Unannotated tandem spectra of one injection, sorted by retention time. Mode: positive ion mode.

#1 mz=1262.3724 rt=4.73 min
(169.0984, 49)  (183.1484, 75)  (198.1238, 26)  (211.1439, 86)  (226.1204, 100)  (233.1309, 35)
(245.1300, 40)  (268.1661, 79)  (282.1829, 47)  (318.1418, 35)  (340.1593, 67)  (344.1974, 41)
(367.2323, 81)  (368.2425, 29)  (410.2394, 98)  (437.2114, 41)  (453.2475, 56)  (465.2122, 51)
(473.2426, 42)  (480.3165, 62)  (523.3203, 24)  (549.3015, 25)  (566.3265, 69)  (578.3030, 45)
(671.3950, 26)  (776.4692, 25)  (960.5544, 26)  (973.4971, 38)  (974.0001, 32)  (1071.5602, 98)
(1072.0620, 78)  (1072.5533, 69)  (1073.0583, 48)  (1128.6074, 42)  (1178.1290, 27)  (1199.9989, 27)

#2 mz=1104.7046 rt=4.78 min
(120.0824, 26)  (141.1014, 19)  (169.0959, 32)  (183.1486, 66)  (198.1233, 28)  (211.1429, 57)
(217.1327, 24)  (226.1200, 100)  (245.1246, 23)  (261.1186, 26)  (268.1697, 28)  (318.1473, 31)
(324.2274, 18)  (340.1661, 51)  (340.1959, 24)  (354.1850, 17)  (367.2347, 44)  (410.2376, 66)
(437.2202, 33)  (453.2470, 37)  (465.2098, 25)  (473.2479, 23)  (512.2815, 19)  (515.7784, 18)
(566.3212, 27)  (578.3155, 26)  (683.3704, 20)  (776.4695, 33)  (973.5125, 24)  (973.9988, 30)
(974.4973, 18)  (975.5518, 36)  (1071.5590, 50)  (1072.0597, 46)  (1072.5748, 24)  (1088.5221, 28)

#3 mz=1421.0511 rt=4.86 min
(101.0718, 9)  (112.1146, 12)  (183.1508, 40)  (211.1450, 10)  (211.1804, 90)  (226.1211, 9)
(239.1770, 100)  (240.1761, 32)  (327.1642, 7)  (336.2278, 55)  (337.2332, 16)  (354.1747, 19)
(396.2223, 8)  (421.3134, 9)  (449.3112, 77)  (450.3110, 11)  (453.2458, 24)  (465.2195, 8)
(552.3145, 18)  (553.3234, 10)  (663.3760, 8)  (666.3538, 10)  (687.3749, 8)  (762.4431, 8)
(784.9577, 12)  (812.4403, 14)  (862.4733, 12)  (863.4669, 7)  (906.5414, 7)  (994.0606, 8)
(1143.6313, 12)  (1361.2681, 9)  (1361.5083, 19)  (1361.7607, 10)  (1362.0026, 8)  (1421.0487, 10)

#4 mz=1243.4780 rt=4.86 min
(169.0954, 27)  (183.1483, 38)  (197.1274, 23)  (211.1430, 68)  (226.1186, 100)  (244.1655, 38)
(268.1647, 32)  (282.1823, 27)  (318.1450, 58)  (340.1608, 38)  (367.2316, 49)  (410.2345, 45)
(425.2543, 22)  (437.2159, 33)  (453.2455, 46)  (465.2120, 40)  (473.2385, 32)  (566.3286, 65)
(578.2982, 31)  (584.3076, 55)  (584.8057, 28)  (585.3024, 26)  (671.8973, 22)  (682.3654, 29)
(682.8648, 24)  (776.4634, 23)  (889.5409, 37)  (943.4966, 26)  (965.4507, 25)  (1072.8387, 25)
(1073.1757, 23)  (1126.8734, 23)  (1127.2156, 27)  (1167.6075, 41)  (1168.6074, 30)  (1169.6107, 25)

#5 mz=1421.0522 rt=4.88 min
(183.1471, 21)  (184.1525, 9)  (211.1417, 9)  (211.1785, 80)  (212.1818, 6)  (226.1149, 10)
(239.1754, 100)  (240.1786, 8)  (283.1696, 6)  (336.2262, 61)  (337.2268, 12)  (354.1767, 6)
(365.1031, 12)  (421.3124, 15)  (449.3104, 35)  (450.3127, 17)  (453.2478, 18)  (454.2353, 6)
(552.3108, 16)  (553.3241, 12)  (666.3547, 10)  (802.4820, 8)  (803.4822, 7)  (813.4460, 6)
(862.4796, 14)  (906.5355, 9)  (1073.1458, 6)  (1143.6409, 10)  (1308.4529, 8)  (1308.7208, 9)
(1309.7401, 9)  (1361.2566, 7)  (1361.5454, 7)  (1361.7554, 9)  (1417.0139, 6)  (1421.0729, 13)

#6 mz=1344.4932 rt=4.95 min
(169.1309, 10)  (183.1491, 38)  (198.1222, 14)  (211.1438, 47)  (226.1184, 100)  (227.1190, 17)
(245.1312, 10)  (257.1236, 9)  (268.1638, 12)  (282.1811, 10)  (318.1426, 9)  (323.1704, 19)
(340.1608, 14)  (367.2336, 11)  (410.2368, 29)  (411.2500, 9)  (425.2477, 9)  (436.2559, 40)
(437.2224, 10)  (440.2503, 11)  (453.2427, 20)  (465.2118, 13)  (473.2362, 21)  (480.3163, 10)
(493.2775, 10)  (511.2824, 13)  (566.3253, 17)  (578.3101, 11)  (598.2990, 16)  (624.3645, 17)
(776.4609, 9)  (862.4720, 10)  (946.5295, 9)  (975.5616, 11)  (1059.6105, 14)  (1143.6287, 9)

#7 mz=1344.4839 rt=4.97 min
(115.0869, 11)  (136.0754, 9)  (169.0960, 18)  (183.1482, 51)  (198.1189, 12)  (211.1432, 32)
(226.1173, 100)  (226.1576, 9)  (268.1667, 21)  (318.1422, 10)  (323.1682, 18)  (324.2279, 12)
(327.1675, 11)  (339.2026, 13)  (340.1850, 12)  (342.1825, 11)  (367.2301, 17)  (388.1660, 13)
(408.2577, 11)  (410.2351, 14)  (436.2530, 30)  (453.2461, 13)  (454.2446, 9)  (470.2435, 14)
(473.2443, 14)  (474.2387, 9)  (480.3064, 10)  (511.2769, 14)  (566.3276, 17)  (624.3626, 15)
(677.3727, 9)  (697.3678, 11)  (862.4650, 12)  (946.5316, 9)  (1143.6534, 14)  (1144.6458, 13)

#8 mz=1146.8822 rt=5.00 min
(136.0745, 11)  (169.1331, 14)  (183.1473, 47)  (198.1258, 12)  (211.1434, 55)  (226.1171, 100)
(227.1220, 10)  (233.1269, 10)  (245.1274, 14)  (268.1634, 19)  (282.1825, 13)  (309.1550, 14)
(323.1716, 23)  (327.1669, 16)  (339.2026, 18)  (340.1839, 10)  (354.1787, 20)  (367.2327, 12)
(410.2375, 20)  (422.2373, 11)  (436.2540, 27)  (453.2451, 27)  (470.2420, 18)  (473.2417, 15)
(480.3157, 12)  (511.2821, 11)  (566.3266, 17)  (572.3255, 11)  (578.2941, 13)  (598.3030, 13)
(624.3695, 23)  (697.3646, 15)  (776.4675, 12)  (1059.6073, 12)  (1143.6426, 14)  (1144.6382, 13)

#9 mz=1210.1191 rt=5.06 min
(169.0968, 25)  (169.1327, 27)  (183.1468, 43)  (198.1208, 35)  (203.1230, 15)  (211.1441, 46)
(217.1349, 18)  (226.1179, 100)  (227.1169, 20)  (261.1256, 17)  (268.1646, 21)  (282.1775, 30)
(305.1648, 13)  (323.1698, 27)  (324.2292, 16)  (340.1574, 14)  (354.1726, 17)  (367.2407, 19)
(388.1631, 17)  (410.2379, 34)  (436.2536, 37)  (453.2469, 26)  (470.2406, 13)  (473.2374, 20)
(480.3149, 21)  (511.2845, 17)  (572.3259, 15)  (572.8313, 13)  (578.2975, 14)  (598.3018, 22)
(624.3688, 33)  (788.4222, 13)  (889.5310, 18)  (1059.6139, 15)  (1060.6221, 14)  (1143.6460, 21)

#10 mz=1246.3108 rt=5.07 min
(169.0967, 21)  (183.1476, 58)  (198.1237, 30)  (211.1436, 54)  (226.1185, 100)  (227.1185, 17)
(233.1286, 23)  (239.1128, 14)  (244.0970, 14)  (252.1084, 14)  (268.1682, 23)  (280.1635, 14)
(309.1546, 19)  (323.1736, 33)  (339.2025, 14)  (339.2353, 16)  (354.1789, 16)  (381.2505, 19)
(410.2365, 37)  (422.2411, 14)  (436.2546, 49)  (437.2231, 23)  (437.2557, 17)  (440.2499, 22)
(452.2816, 15)  (453.2473, 17)  (473.2563, 21)  (480.3190, 24)  (511.2845, 14)  (565.3101, 19)
(566.3364, 21)  (624.3743, 30)  (648.4362, 15)  (890.0744, 18)  (965.4252, 14)  (1143.6504, 19)

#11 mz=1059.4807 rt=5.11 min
(101.0717, 14)  (136.0741, 14)  (169.0953, 10)  (169.1346, 17)  (183.1494, 34)  (197.1287, 22)
(198.1234, 22)  (211.1435, 51)  (212.1383, 11)  (217.1362, 14)  (226.1175, 100)  (227.1195, 10)
(233.1265, 14)  (245.1271, 11)  (261.1236, 10)  (268.1661, 17)  (280.1652, 14)  (310.2148, 10)
(323.1729, 20)  (327.1703, 13)  (339.2043, 12)  (340.1594, 14)  (354.1783, 14)  (367.2327, 15)
(410.2368, 14)  (436.2495, 25)  (448.2302, 11)  (453.2489, 24)  (470.2408, 15)  (473.2397, 12)
(511.2891, 20)  (572.3345, 12)  (578.3192, 11)  (598.3007, 11)  (624.3724, 23)  (697.3620, 11)

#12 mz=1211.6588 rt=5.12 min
(110.0714, 18)  (115.0876, 15)  (136.0727, 24)  (169.0963, 21)  (183.1467, 75)  (197.1222, 15)
(198.1244, 24)  (211.1425, 55)  (226.1177, 100)  (226.1542, 18)  (227.1215, 16)  (233.1270, 18)
(245.1288, 18)  (268.1646, 23)  (282.1799, 20)  (322.1714, 15)  (323.1713, 26)  (324.2218, 17)
(327.1606, 24)  (340.1611, 21)  (367.2334, 36)  (410.2386, 25)  (422.2391, 29)  (436.2534, 40)
(438.2379, 20)  (453.2415, 18)  (470.2495, 20)  (511.2888, 15)  (566.3299, 20)  (572.3127, 18)
(598.3223, 15)  (606.3610, 16)  (624.3699, 32)  (776.4576, 15)  (1143.6512, 20)  (1144.6476, 17)

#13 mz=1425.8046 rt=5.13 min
(129.0999, 12)  (183.1501, 31)  (198.1224, 18)  (211.1440, 18)  (217.1332, 11)  (226.1173, 100)
(227.1185, 17)  (309.1541, 12)  (323.1681, 26)  (327.1665, 14)  (339.1980, 14)  (408.2580, 18)
(422.2367, 11)  (436.2547, 56)  (437.2596, 17)  (440.2536, 15)  (470.2437, 12)  (484.7906, 14)
(487.2662, 10)  (511.2865, 26)  (533.3072, 11)  (598.2949, 20)  (624.3729, 26)  (640.3763, 19)
(640.8835, 10)  (666.3559, 10)  (697.3730, 10)  (893.4935, 10)  (894.4845, 13)  (952.5417, 10)
(1059.6233, 16)  (1063.5861, 12)  (1144.6459, 11)  (1190.1643, 12)  (1190.4116, 17)  (1354.7699, 11)

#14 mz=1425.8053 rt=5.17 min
(183.1494, 47)  (211.1473, 30)  (226.1200, 100)  (227.1286, 20)  (257.1222, 21)  (323.1768, 33)
(327.1651, 16)  (339.2119, 15)  (388.1672, 13)  (408.2602, 13)  (420.2282, 13)  (426.2458, 12)
(436.2566, 50)  (437.2587, 27)  (440.2545, 23)  (441.2523, 14)  (493.2795, 16)  (511.2906, 21)
(533.2999, 17)  (549.2988, 14)  (624.3741, 34)  (625.3766, 20)  (637.8500, 13)  (640.3774, 16)
(664.4249, 12)  (721.4108, 14)  (785.4539, 13)  (862.4705, 15)  (894.0026, 14)  (946.5362, 13)
(1060.6150, 14)  (1143.6654, 19)  (1190.4108, 14)  (1190.6862, 14)  (1299.9874, 18)  (1354.0927, 16)

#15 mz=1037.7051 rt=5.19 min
(115.0876, 13)  (120.0813, 17)  (136.0746, 18)  (169.0957, 14)  (169.1335, 29)  (183.1486, 45)
(184.1520, 11)  (198.1229, 23)  (211.1436, 32)  (226.1196, 100)  (226.1545, 21)  (233.1287, 19)
(240.0971, 13)  (261.1201, 16)  (282.1844, 12)  (323.1717, 31)  (327.1638, 15)  (339.2026, 16)
(340.1582, 15)  (354.1824, 11)  (367.2377, 12)  (396.2175, 16)  (408.2655, 11)  (410.2406, 24)
(422.2402, 12)  (436.2538, 20)  (453.2508, 23)  (470.2383, 16)  (473.2421, 14)  (480.3141, 17)
(507.2206, 16)  (578.2881, 11)  (598.3016, 13)  (624.3624, 20)  (697.3696, 11)  (862.4709, 12)

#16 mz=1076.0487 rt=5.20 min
(115.0850, 15)  (136.0739, 20)  (183.1484, 74)  (197.1295, 24)  (199.1056, 18)  (211.1426, 36)
(217.1332, 25)  (226.1185, 100)  (226.1549, 16)  (257.1258, 15)  (261.1248, 21)  (282.1827, 14)
(298.1791, 19)  (305.1628, 16)  (323.1728, 45)  (339.2044, 21)  (340.1588, 17)  (354.1751, 16)
(396.2245, 21)  (408.2627, 30)  (409.7446, 14)  (426.2370, 16)  (436.2562, 49)  (437.2592, 16)
(440.2478, 14)  (453.2498, 27)  (487.2788, 14)  (507.2203, 23)  (508.2254, 15)  (511.2850, 22)
(552.3086, 18)  (624.3687, 15)  (640.3784, 15)  (697.3837, 14)  (777.4205, 18)  (946.5386, 19)

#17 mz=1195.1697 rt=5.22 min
(183.1493, 56)  (185.0947, 16)  (198.1231, 18)  (211.1427, 48)  (226.1186, 100)  (226.1533, 22)
(227.1207, 16)  (268.1287, 58)  (286.1399, 51)  (323.1709, 46)  (327.1672, 43)  (339.2082, 16)
(353.2159, 15)  (354.1760, 23)  (356.1927, 14)  (371.2318, 20)  (381.2141, 51)  (382.2166, 19)
(399.2222, 69)  (400.2225, 17)  (408.2563, 17)  (436.2537, 45)  (438.2553, 15)  (470.2444, 25)
(507.2270, 14)  (511.2886, 27)  (598.2997, 22)  (624.3661, 28)  (625.3741, 17)  (697.3698, 23)
(862.4807, 17)  (946.5280, 15)  (1059.6243, 23)  (1060.6271, 18)  (1143.6469, 33)  (1144.6516, 18)

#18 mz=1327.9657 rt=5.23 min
(183.1502, 37)  (198.1228, 23)  (211.1416, 41)  (212.1432, 23)  (226.1203, 100)  (268.1292, 43)
(286.1407, 41)  (309.1577, 12)  (323.1685, 31)  (327.1680, 29)  (328.1653, 12)  (353.2179, 20)
(356.1893, 12)  (371.2292, 13)  (381.2120, 51)  (388.1626, 19)  (399.2237, 33)  (408.2635, 19)
(422.2408, 12)  (436.2571, 50)  (437.2560, 14)  (440.2558, 12)  (453.2433, 15)  (470.2437, 23)
(480.3226, 12)  (507.2189, 12)  (511.2899, 12)  (534.3621, 12)  (598.3077, 18)  (624.3707, 20)
(862.4807, 18)  (946.5417, 14)  (969.7815, 12)  (1059.6049, 14)  (1143.6360, 17)  (1144.6542, 12)

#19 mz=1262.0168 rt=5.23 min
(110.0724, 18)  (155.1179, 22)  (169.1330, 23)  (183.1474, 50)  (197.1268, 24)  (211.1419, 36)
(226.1173, 100)  (227.1213, 22)  (240.0941, 16)  (252.1126, 17)  (254.1474, 19)  (257.1248, 17)
(323.1724, 20)  (324.2233, 18)  (339.2018, 21)  (367.2321, 24)  (388.1606, 18)  (396.2294, 15)
(397.2214, 18)  (408.2626, 15)  (412.2566, 16)  (426.2379, 21)  (436.2564, 46)  (453.2474, 24)
(470.2462, 28)  (507.2777, 16)  (511.2855, 26)  (566.3290, 15)  (598.3019, 28)  (606.3589, 20)
(624.3721, 38)  (721.4245, 15)  (947.5350, 15)  (1059.6190, 24)  (1060.6206, 17)  (1143.6527, 20)

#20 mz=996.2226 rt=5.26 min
(101.0732, 15)  (110.0686, 14)  (159.0911, 17)  (169.1326, 25)  (181.0975, 15)  (183.1494, 59)
(184.1515, 15)  (185.0908, 14)  (197.1288, 20)  (198.1235, 18)  (200.1390, 15)  (211.1433, 41)
(217.1341, 15)  (226.1166, 100)  (227.1221, 20)  (233.1291, 16)  (268.1297, 33)  (286.1389, 20)
(309.1554, 15)  (323.1723, 25)  (324.2262, 15)  (327.1661, 24)  (354.1744, 36)  (371.2322, 16)
(381.2089, 20)  (426.2398, 14)  (436.2516, 46)  (453.2516, 13)  (493.2743, 14)  (507.2256, 13)
(511.2862, 19)  (598.3033, 15)  (624.3732, 29)  (697.3611, 26)  (862.4751, 16)  (890.0169, 15)

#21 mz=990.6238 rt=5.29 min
(110.0718, 14)  (115.0855, 15)  (169.1315, 15)  (183.1493, 51)  (198.1241, 21)  (211.1426, 46)
(212.1448, 11)  (217.1321, 13)  (226.1172, 100)  (226.1522, 13)  (227.1232, 12)  (233.1246, 12)
(282.1813, 11)  (298.1735, 10)  (309.1547, 14)  (323.1684, 17)  (327.1674, 11)  (339.2027, 12)
(354.1805, 16)  (421.2795, 10)  (436.2550, 22)  (448.2218, 9)  (452.2836, 13)  (453.2366, 10)
(470.2460, 13)  (511.2865, 16)  (533.3073, 12)  (598.2999, 14)  (624.3719, 15)  (626.3792, 9)
(640.3745, 12)  (641.3647, 9)  (729.4055, 11)  (862.4755, 10)  (933.5056, 9)  (946.5372, 15)

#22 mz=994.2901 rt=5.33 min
(110.0743, 14)  (115.0875, 23)  (120.0787, 12)  (169.0982, 16)  (169.1354, 11)  (183.1479, 48)
(184.1487, 11)  (198.1191, 14)  (211.1448, 41)  (212.1487, 12)  (217.1315, 13)  (226.1177, 100)
(227.1262, 11)  (245.1261, 13)  (268.1695, 14)  (280.1685, 12)  (294.1812, 18)  (318.1407, 11)
(323.1722, 21)  (327.1642, 12)  (354.1740, 15)  (372.1519, 12)  (410.2538, 12)  (422.2336, 11)
(436.2510, 26)  (437.2448, 12)  (453.2385, 22)  (473.2397, 16)  (566.3248, 18)  (598.3081, 11)
(624.3735, 25)  (625.3717, 12)  (640.3752, 13)  (650.3778, 11)  (697.3740, 17)  (946.5345, 18)

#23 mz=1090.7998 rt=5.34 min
(115.0843, 17)  (183.1484, 36)  (198.1240, 33)  (211.1448, 35)  (226.1176, 100)  (227.1193, 14)
(245.1259, 16)  (252.1092, 19)  (268.1249, 14)  (268.1638, 24)  (310.2093, 16)  (323.1733, 16)
(325.1876, 18)  (325.2299, 18)  (339.2021, 15)  (340.1717, 13)  (367.2300, 21)  (399.2242, 15)
(408.2514, 16)  (410.2375, 15)  (422.2352, 16)  (436.2561, 19)  (448.2270, 15)  (453.2487, 18)
(473.2379, 14)  (487.2874, 13)  (511.2878, 21)  (533.3057, 14)  (578.2928, 13)  (598.3082, 13)
(624.3720, 26)  (684.3621, 13)  (784.9273, 13)  (889.5455, 12)  (1059.6128, 16)  (1060.6091, 13)

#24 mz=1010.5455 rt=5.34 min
(110.0703, 15)  (115.0868, 9)  (136.0741, 13)  (169.1323, 15)  (181.0956, 9)  (183.1472, 43)
(198.1220, 27)  (200.1447, 13)  (211.1428, 57)  (217.1329, 12)  (226.1188, 100)  (227.0987, 12)
(227.1211, 14)  (233.1243, 9)  (245.1321, 19)  (280.1686, 9)  (282.1773, 11)  (286.1357, 9)
(323.1665, 24)  (340.1639, 12)  (354.1800, 18)  (365.2148, 10)  (367.2318, 9)  (410.2405, 11)
(425.2455, 9)  (436.2546, 21)  (437.2485, 10)  (453.2548, 9)  (473.2459, 9)  (480.3177, 12)
(566.3452, 9)  (578.3051, 9)  (598.3014, 10)  (624.3688, 14)  (785.4508, 8)  (862.4631, 11)

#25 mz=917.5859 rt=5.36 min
(110.0709, 12)  (129.1068, 11)  (136.0824, 10)  (169.1346, 11)  (183.1473, 43)  (197.1293, 17)
(198.1223, 20)  (211.1438, 49)  (212.1456, 17)  (215.1383, 11)  (226.1189, 100)  (226.1487, 16)
(227.1030, 13)  (227.1228, 14)  (252.1049, 12)  (260.1049, 11)  (309.1519, 12)  (323.1724, 24)
(325.1872, 14)  (327.1656, 13)  (340.1851, 13)  (354.1766, 33)  (388.1647, 11)  (396.2237, 13)
(408.2511, 13)  (426.2411, 11)  (444.2380, 12)  (453.2364, 15)  (454.2354, 11)  (507.2208, 13)
(511.2861, 16)  (578.2837, 12)  (624.3752, 23)  (625.3655, 13)  (640.3773, 14)  (697.3792, 13)

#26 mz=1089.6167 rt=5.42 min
(120.0808, 16)  (183.1467, 40)  (198.1222, 32)  (211.1424, 45)  (226.1171, 100)  (227.1190, 14)
(245.1289, 15)  (257.1212, 11)  (268.1643, 17)  (282.1771, 15)  (286.1379, 18)  (297.1598, 11)
(305.1661, 16)  (309.1549, 15)  (323.1768, 21)  (344.1866, 14)  (356.1871, 15)  (367.2426, 13)
(371.2290, 13)  (381.2195, 21)  (408.2689, 12)  (422.2413, 12)  (436.2498, 13)  (453.2515, 12)
(480.3131, 15)  (566.3306, 14)  (572.3258, 17)  (578.2881, 11)  (598.3005, 13)  (624.3710, 21)
(666.3555, 13)  (697.3666, 18)  (767.4599, 12)  (789.4213, 14)  (862.4886, 14)  (890.5541, 11)

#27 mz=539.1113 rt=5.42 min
(130.9966, 7)  (138.0174, 7)  (181.0339, 6)  (185.9900, 6)  (205.0146, 9)  (246.9234, 7)
(259.9821, 6)  (265.0036, 6)  (318.8850, 6)  (334.9850, 7)  (339.0008, 6)  (347.9036, 6)
(348.0676, 7)  (356.8427, 6)  (358.8691, 6)  (360.9199, 6)  (374.1094, 6)  (386.8620, 7)
(387.1631, 7)  (391.1307, 6)  (393.0925, 6)  (398.9562, 6)  (421.0710, 6)  (421.1209, 9)
(434.7492, 9)  (444.9771, 6)  (450.0980, 9)  (451.0876, 10)  (456.0669, 7)  (457.0670, 6)
(478.1022, 6)  (480.1011, 10)  (481.0966, 16)  (482.0940, 6)  (537.0862, 19)  (539.1079, 100)

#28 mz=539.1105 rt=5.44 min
(116.9954, 8)  (120.0781, 6)  (131.0013, 8)  (152.0211, 6)  (169.9743, 7)  (195.0057, 6)
(197.1463, 7)  (207.0713, 6)  (207.9526, 6)  (208.9868, 8)  (218.8695, 7)  (222.9677, 7)
(236.1663, 6)  (246.1015, 6)  (274.9300, 6)  (275.1558, 10)  (311.1839, 7)  (312.9997, 6)
(332.2091, 7)  (339.0676, 8)  (348.8801, 6)  (350.9482, 10)  (371.0814, 7)  (381.0869, 6)
(387.0462, 6)  (421.1107, 7)  (439.1146, 6)  (443.1739, 6)  (443.3963, 6)  (451.0917, 8)
(452.1155, 6)  (465.1005, 7)  (480.1058, 10)  (481.1028, 7)  (509.0984, 11)  (539.1130, 100)

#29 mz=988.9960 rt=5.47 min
(115.0884, 15)  (183.1507, 16)  (198.1253, 14)  (211.1474, 33)  (226.1184, 100)  (226.1556, 29)
(245.1258, 15)  (261.1242, 12)  (305.1614, 15)  (308.1888, 13)  (309.1492, 10)  (323.1740, 13)
(325.1896, 15)  (327.1696, 20)  (354.1764, 26)  (388.1610, 17)  (408.2667, 12)  (436.2561, 18)
(452.2797, 15)  (453.2481, 22)  (470.2585, 22)  (507.2283, 17)  (565.3069, 11)  (598.3015, 10)
(604.3300, 10)  (623.3932, 10)  (624.3719, 23)  (625.3716, 12)  (631.3719, 11)  (640.8882, 19)
(725.4534, 11)  (729.4084, 12)  (753.4329, 11)  (801.4703, 10)  (873.5453, 13)  (926.4454, 10)

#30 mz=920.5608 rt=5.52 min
(101.0710, 15)  (115.0848, 24)  (157.1324, 13)  (169.1346, 13)  (183.1471, 36)  (184.1503, 15)
(199.1057, 13)  (211.1438, 44)  (226.1182, 100)  (226.1580, 23)  (227.1161, 24)  (243.1432, 20)
(245.1240, 16)  (260.1054, 19)  (268.1280, 15)  (323.1710, 27)  (327.1643, 17)  (354.1786, 34)
(356.1868, 16)  (365.2121, 12)  (436.2518, 27)  (448.2329, 16)  (453.2476, 22)  (470.2410, 23)
(511.2850, 15)  (516.2664, 13)  (566.3194, 15)  (599.3314, 13)  (624.3778, 19)  (641.3673, 13)
(697.3552, 13)  (721.3958, 16)  (729.3943, 14)  (740.3967, 15)  (753.4322, 15)  (903.5062, 13)

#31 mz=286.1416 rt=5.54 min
(100.9883, 6)  (106.0867, 8)  (115.0526, 36)  (125.9312, 8)  (135.0377, 8)  (143.0488, 23)
(148.9770, 7)  (151.1058, 6)  (165.0648, 7)  (170.0188, 6)  (171.0432, 20)  (173.0627, 11)
(173.9473, 7)  (178.9980, 8)  (180.9072, 8)  (182.1910, 5)  (193.0501, 7)  (194.9115, 5)
(201.0548, 100)  (227.2131, 7)  (244.9424, 6)  (247.9074, 5)

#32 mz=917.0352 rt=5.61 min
(115.0835, 22)  (120.0817, 14)  (136.0744, 20)  (169.1303, 15)  (183.1480, 49)  (184.1521, 12)
(191.1163, 12)  (199.1053, 11)  (200.1411, 14)  (211.1423, 18)  (212.1504, 18)  (226.1167, 100)
(227.1178, 13)  (240.0961, 11)  (243.1427, 13)  (245.1264, 15)  (261.1266, 14)  (282.1812, 12)
(322.1756, 14)  (323.1712, 21)  (340.1571, 11)  (354.1766, 13)  (356.1778, 11)  (372.1475, 13)
(422.2379, 13)  (436.2538, 16)  (453.2430, 18)  (470.2509, 12)  (480.3180, 11)  (507.2173, 11)
(607.3331, 13)  (624.3702, 18)  (625.3817, 11)  (640.3659, 23)  (691.8637, 13)  (847.8047, 15)

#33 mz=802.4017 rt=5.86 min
(106.0246, 4)  (106.0673, 7)  (120.0777, 5)  (149.1477, 5)  (183.1448, 4)  (197.1266, 5)
(205.1119, 4)  (220.0398, 32)  (221.0408, 4)  (226.1187, 12)  (265.9168, 4)  (269.0642, 4)
(295.1737, 4)  (312.1524, 4)  (337.2730, 100)  (337.3135, 11)  (338.2775, 17)  (350.1469, 5)
(372.9792, 4)  (408.2184, 4)  (428.1870, 4)  (430.8227, 4)  (460.2229, 4)  (460.2772, 7)
(466.1439, 7)  (479.2928, 5)  (511.3039, 4)  (531.3007, 4)  (553.9807, 4)  (563.9756, 4)
(598.2908, 5)  (622.0554, 4)  (648.1523, 4)  (649.0089, 4)  (670.4965, 4)  (711.7293, 4)

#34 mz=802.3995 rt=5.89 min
(80.0478, 4)  (129.1046, 4)  (133.1003, 4)  (148.0725, 6)  (169.0166, 4)  (178.9823, 5)
(186.0906, 4)  (193.1583, 6)  (212.8569, 5)  (220.0353, 21)  (221.0407, 5)  (228.1342, 4)
(249.0319, 4)  (281.1510, 4)  (286.0700, 4)  (298.0424, 4)  (337.2753, 100)  (338.2766, 23)
(339.2756, 7)  (365.1029, 4)  (430.1083, 6)  (452.2218, 4)  (483.1051, 4)  (485.0861, 6)
(492.2118, 4)  (507.0074, 4)  (512.2985, 4)  (547.7534, 5)  (576.0336, 5)  (606.3760, 4)
(611.3323, 4)  (624.0333, 4)  (630.2860, 4)  (632.3948, 5)  (697.1424, 5)  (713.8906, 4)

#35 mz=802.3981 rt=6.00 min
(95.0483, 3)  (122.0576, 3)  (123.1190, 3)  (134.0574, 5)  (140.0778, 4)  (152.0689, 18)
(170.0821, 7)  (188.0924, 3)  (189.0946, 4)  (200.0736, 3)  (202.1722, 3)  (220.0367, 20)
(337.2739, 100)  (338.2770, 40)  (339.2815, 8)  (350.1475, 8)  (381.0036, 3)  (454.2314, 3)
(465.0714, 3)  (538.2927, 29)  (539.2953, 8)  (556.3010, 96)  (557.3116, 20)  (558.3131, 5)
(586.3114, 19)  (587.3278, 4)  (587.8468, 4)  (588.3283, 3)  (604.3247, 9)  (605.3356, 3)
(622.3672, 3)  (627.0477, 3)  (628.1780, 3)  (766.3734, 5)  (785.3755, 4)  (802.3907, 3)

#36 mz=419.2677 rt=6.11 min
(114.0954, 3)  (124.1206, 3)  (133.0169, 2)  (149.0137, 2)  (208.9649, 3)  (211.1019, 13)
(223.0325, 3)  (225.0162, 2)  (229.1104, 17)  (231.1719, 2)  (245.0700, 3)  (247.1213, 46)
(247.1786, 4)  (248.1206, 10)  (265.1325, 100)  (266.1336, 10)  (267.1288, 6)  (268.1509, 2)
(283.1408, 13)  (284.1549, 3)  (288.1550, 3)  (292.9750, 3)  (305.0049, 3)  (318.8783, 2)
(348.0494, 2)  (373.1431, 2)  (385.0560, 2)  (392.2301, 3)  (393.0842, 2)  (401.2650, 3)

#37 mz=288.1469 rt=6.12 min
(130.9987, 6)  (137.0033, 5)  (204.0878, 7)  (206.9630, 6)  (211.0977, 12)  (212.1065, 7)
(226.1349, 5)  (229.0821, 5)  (229.1107, 35)  (247.1212, 89)  (248.1347, 6)  (265.1312, 100)
(266.1347, 7)  (270.1808, 6)  (283.1368, 15)

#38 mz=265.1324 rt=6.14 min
(84.9609, 9)  (176.8993, 4)  (179.0466, 6)  (190.9624, 5)  (192.0497, 4)  (211.1022, 16)
(229.1097, 21)  (247.1215, 78)  (248.8884, 4)  (249.1586, 6)  (265.1338, 100)

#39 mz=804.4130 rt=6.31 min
(93.0386, 3)  (122.0591, 4)  (152.0681, 14)  (159.1208, 3)  (170.0830, 6)  (171.0918, 6)
(183.1438, 3)  (188.0887, 5)  (220.0346, 10)  (250.0553, 4)  (270.9553, 3)  (276.0610, 3)
(294.0785, 12)  (339.2886, 100)  (340.2920, 9)  (341.2992, 3)  (396.0439, 4)  (471.1657, 3)
(480.3052, 6)  (540.3061, 14)  (541.3115, 5)  (558.3163, 55)  (559.1432, 3)  (559.3184, 24)
(570.3184, 4)  (588.3339, 13)  (589.3308, 3)  (604.8399, 3)  (606.3400, 7)  (620.5125, 3)
(633.0898, 4)  (636.6516, 3)  (698.9568, 3)  (730.2603, 4)  (768.3878, 8)  (804.4088, 5)

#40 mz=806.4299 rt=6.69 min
(122.0604, 4)  (134.0584, 9)  (134.9191, 4)  (140.0712, 6)  (141.0831, 6)  (153.0735, 8)
(170.0793, 6)  (184.0753, 6)  (188.0909, 12)  (188.1340, 4)  (204.0793, 4)  (208.0009, 4)
(240.1002, 4)  (246.9390, 4)  (268.0528, 6)  (294.0722, 5)  (328.0438, 4)  (328.1515, 4)
(341.3036, 100)  (342.3077, 22)  (350.1492, 5)  (474.2083, 4)  (482.3250, 8)  (482.3963, 4)
(537.4376, 4)  (542.3227, 6)  (543.3236, 7)  (560.2823, 6)  (560.3319, 66)  (561.3394, 29)
(590.3527, 9)  (591.3589, 4)  (770.4194, 8)  (771.4088, 4)  (788.4451, 4)  (806.4271, 7)

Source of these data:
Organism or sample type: Homo sapiens
MS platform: maXis
Material: breast milk
Extract: methanol-water (4:1)
Method: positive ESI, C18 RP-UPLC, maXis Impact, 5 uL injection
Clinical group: healthy
